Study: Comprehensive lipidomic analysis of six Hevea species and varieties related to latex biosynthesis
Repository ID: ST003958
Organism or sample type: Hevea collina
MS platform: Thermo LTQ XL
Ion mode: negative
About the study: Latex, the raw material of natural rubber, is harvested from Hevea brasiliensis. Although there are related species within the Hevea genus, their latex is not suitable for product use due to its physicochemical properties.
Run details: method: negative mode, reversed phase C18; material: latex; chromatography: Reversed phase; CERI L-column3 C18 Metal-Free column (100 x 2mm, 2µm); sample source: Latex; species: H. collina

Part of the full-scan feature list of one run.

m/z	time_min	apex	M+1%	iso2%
1262.7	0.23	2.7e3	-	-
544.1	0.27	2.2e3	-	-
298.9	0.42	1.8e3	-	-
210.9	0.47	3.3e3	-	-
425.1	0.47	2.7e3	-	-
250.2	0.63	2.7e3	-	-
214.9	0.63	2.2e3	-	-
880.4	0.64	2.3e3	-	-
1262.7	0.80	2.1e3	-	-
642.1	0.82	3.2e3	-	-
880.4	0.91	1.9e3	-	-
249.1	0.96	1.2e4	-	-
543.1	0.96	7.8e3	-	-
341.1	1.13	1.8e5	27	-
411.1	1.13	1.1e4	-	-
387.1	1.18	4.1e4	-	-
379.1	1.18	2.1e4	-	-
471.1	1.18	2.0e4	-	-
501.1	1.18	1.7e4	33	-
461.0	1.18	8.5e3	-	-
503.2	1.18	6.2e3	-	-
707.2	1.18	6.0e3	-	-
545.1	1.18	3.8e3	-	-
404.1	1.25	6.7e3	-	-
249.1	1.32	1.0e4	-	-
309.1	1.32	5.6e3	-	-
880.4	1.43	2.0e3	-	-
249.1	1.51	1.3e4	-	-
210.9	1.51	3.0e3	-	-
1146.0	1.60	2.9e3	-	-
641.1	1.61	1.1e4	-	-
425.1	1.61	1.9e3	-	-
211.0	1.78	3.0e3	-	-
544.1	1.79	2.1e3	-	-
249.1	1.81	1.4e4	14	-
233.1	1.92	7.1e3	-	-
425.1	1.92	2.9e3	-	-
1146.0	1.96	2.5e3	-	-
642.1	2.00	4.3e3	-	-
249.1	2.01	1.5e4	13	-
1262.7	2.29	2.2e3	-	-
219.8	2.30	2.7e3	-	-
425.1	2.36	5.9e3	-	-
1106.1	2.36	3.2e3	-	-
501.1	2.39	1.2e4	-	-
377.1	2.46	3.2e3	-	-
250.1	2.49	2.1e3	-	-
214.9	2.49	1.8e3	-	-
544.1	2.52	2.3e3	-	-
641.1	2.56	1.2e4	-	-
249.1	2.65	1.4e4	-	-
233.2	2.72	8.3e3	-	-
1146.0	2.78	2.6e3	-	-
543.1	2.79	8.3e3	26	-
519.1	2.81	3.6e3	-	-
250.1	2.81	2.6e3	-	-
295.0	2.81	2.4e3	-	-
529.2	2.86	6.1e3	-	-
538.1	2.86	3.8e3	-	-
540.1	2.86	2.8e3	-	-
210.9	2.86	2.0e3	-	-
501.2	2.89	4.2e3	-	-
219.8	2.94	1.8e3	-	-
880.4	2.95	2.4e3	-	-
210.9	3.09	2.1e3	-	-
425.1	3.10	2.6e3	-	-
1262.7	3.16	2.6e3	-	-
502.1	3.22	2.1e3	-	-
233.2	3.25	7.3e3	-	-
210.9	3.31	2.2e3	-	-
544.0	3.31	2.1e3	-	-
1129.3	3.34	7.9e3	-	-
643.1	3.34	1.9e3	-	-
502.1	3.38	2.8e3	-	-
249.1	3.45	1.4e4	-	-
1146.0	3.50	3.1e3	-	-
250.1	3.54	2.4e3	-	-
210.9	3.61	3.2e3	-	-
250.2	3.67	2.1e3	-	-
387.0	3.68	2.6e3	-	-
1262.7	3.69	2.4e3	-	-
233.2	3.70	6.2e3	-	-
642.1	3.70	5.1e3	-	-
249.1	3.78	1.5e4	22	-
544.1	3.78	2.4e3	-	-
214.9	3.85	1.3e3	-	-
1146.0	3.90	2.7e3	-	-
641.1	4.02	1.1e4	-	-
1163.1	4.02	1.8e3	-	-
250.1	4.13	2.0e3	-	-
233.2	4.15	7.4e3	-	-
1190.6	4.17	2.2e3	-	-
1129.3	4.26	7.9e3	-	-
880.4	4.33	2.4e3	-	-
1146.0	4.39	2.7e3	-	-
210.9	4.48	3.4e3	-	-
250.2	4.48	2.5e3	-	-
501.1	4.54	6.8e3	36	-
1163.1	4.57	1.9e3	-	-
250.2	4.63	2.9e3	-	-
544.1	4.66	2.9e3	-	-
641.1	4.70	1.2e4	-	-
215.0	4.70	1.8e3	-	-
249.1	4.71	1.5e4	-	-
211.0	4.78	2.5e3	-	-
501.1	4.83	8.2e3	-	-
425.1	4.93	3.1e3	-	-
233.2	4.95	7.1e3	-	-
249.1	5.13	1.5e4	-	-
250.1	5.19	3.2e3	-	-
502.1	5.19	2.9e3	-	-
210.9	5.23	2.8e3	-	-
641.1	5.29	1.3e4	-	-
245.3	5.41	1.5e3	-	-
249.1	5.43	1.5e4	22	-
1106.1	5.56	2.8e3	-	-
1262.7	5.56	2.6e3	-	-
233.2	5.57	7.5e3	-	-
210.9	5.57	2.8e3	-	-
249.1	5.62	1.5e4	-	-
210.9	5.63	2.0e3	-	-
1146.0	5.66	2.8e3	-	-
501.1	5.67	9.4e3	-	-
543.1	5.67	8.2e3	-	-
502.1	5.90	3.9e3	-	-
387.0	5.93	2.0e3	-	-
642.1	5.96	4.4e3	-	-
233.2	6.06	6.7e3	-	-
210.9	6.08	2.4e3	-	-
502.1	6.19	3.1e3	-	-
249.1	6.24	1.6e4	12	-
1190.6	6.28	2.4e3	-	-
544.1	6.30	2.2e3	-	-
1129.3	6.33	7.7e3	-	-
211.0	6.42	3.6e3	-	-
501.1	6.50	1.3e4	-	-
517.1	6.50	2.5e3	-	-
250.1	6.71	2.3e3	-	-
425.1	6.84	5.4e3	-	-
249.1	6.87	1.6e4	18	-
210.9	6.92	2.7e3	-	-
880.4	6.97	2.5e3	-	-
1129.3	7.04	7.4e3	-	-
215.0	7.04	1.8e3	-	-
581.1	7.08	2.6e3	-	-
502.1	7.10	6.9e3	-	-
1163.1	7.15	2.2e3	-	-
1106.1	7.18	3.4e3	-	-
249.1	7.21	1.4e4	-	-
1146.0	7.36	3.1e3	-	-
233.2	7.47	7.5e3	-	-
581.1	7.49	3.0e3	-	-
501.1	7.53	1.8e4	-	-
210.9	7.58	2.6e3	-	-
485.2	7.65	3.2e3	-	-
249.1	7.68	1.5e4	14	-
543.1	7.71	8.3e3	-	-
1129.3	7.71	7.6e3	-	-
642.1	7.74	4.2e3	-	-
325.2	7.74	3.0e3	-	-
517.1	7.84	3.9e3	-	-
544.1	8.05	2.7e3	-	-
502.1	8.20	6.5e3	-	-
594.2	8.20	4.7e3	-	-
250.2	8.20	2.9e3	-	-
1190.6	8.20	2.1e3	-	-
294.6	8.30	1.2e3	-	-
210.9	8.34	2.0e3	-	-
249.1	8.36	1.6e4	-	-
1262.7	8.37	2.3e3	-	-
637.1	8.40	5.0e3	-	-
325.2	8.40	2.3e3	-	-
485.3	8.47	6.0e3	-	-
1146.0	8.56	2.7e3	-	-
503.1	8.59	5.7e3	-	-
215.0	8.59	1.9e3	-	-
485.3	8.60	5.8e3	-	-
573.4	8.76	2.8e4	26	-
1190.6	8.76	2.1e3	-	-
1122.3	8.86	2.9e3	-	-
311.2	8.86	1.6e3	-	-
250.2	8.90	2.9e3	-	-
593.2	8.91	1.5e4	42	-
1262.7	8.97	2.2e3	-	-
211.0	8.97	2.0e3	-	-
643.1	9.06	1.9e3	-	-
659.2	9.09	1.6e3	-	-
573.4	9.21	2.0e5	29	5
513.4	9.21	2.4e4	-	-
641.4	9.21	2.3e4	-	-
590.4	9.21	1.5e4	-	-
572.4	9.21	1.1e4	-	-
563.4	9.21	1.1e4	-	-
621.1	9.21	2.3e3	-	-
637.1	9.42	1.0e4	-	-
485.3	9.54	9.6e3	-	-
757.2	9.58	3.1e3	-	-
638.2	9.60	5.6e3	-	-
250.1	9.60	2.1e3	-	-
1129.3	9.66	7.6e3	-	-
